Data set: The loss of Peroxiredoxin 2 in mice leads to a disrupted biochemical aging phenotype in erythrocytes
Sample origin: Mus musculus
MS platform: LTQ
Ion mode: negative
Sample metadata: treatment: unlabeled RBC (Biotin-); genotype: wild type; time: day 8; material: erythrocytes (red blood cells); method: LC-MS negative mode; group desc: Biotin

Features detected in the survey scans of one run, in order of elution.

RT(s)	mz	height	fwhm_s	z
321	587.2	6.6e3	3	-
321	540.1	6.3e3	2	-
321	680.5	5.8e3	5	-
321	286.3	5.8e3	4	-
321	888.1	5.5e3	4	-
321	605.6	5.3e3	3	-
321	420.0	5.2e3	3	-
321	500.4	5.1e3	3	-
321	234.2	4.8e3	7	-
321	111.0	4.1e3	5	-
321	929.8	3.9e3	4	-
321	204.2	2.9e3	3	-
321	466.4	1.3e4	2	-
321	468.3	1.1e4	4	-
321	479.3	1.0e4	2	1
321	316.8	9.8e3	4	-
321	217.2	7.9e3	3	-
321	841.7	7.5e3	4	-
321	780.0	6.5e3	5	-
321	774.7	5.7e3	3	-
321	538.3	3.6e3	2	-
321	463.5	3.6e3	4	-
322	248.3	1.3e4	2	-
322	455.3	1.0e4	6	-
322	871.2	9.8e3	9	-
322	475.2	9.5e3	5	-
322	497.3	9.2e3	3	-
322	138.1	8.5e3	6	-
322	149.1	6.5e3	2	-
322	793.7	5.9e3	2	-
322	501.5	5.6e3	1	-
322	516.1	4.1e3	3	-
322	762.0	3.9e3	2	-
322	868.2	8.2e3	3	-
322	656.4	5.0e3	2	-
322	477.0	4.2e3	4	-
322	643.3	3.9e3	4	-
322	778.4	3.7e3	3	-
322	511.9	3.7e3	4	-
322	593.5	3.5e3	3	-
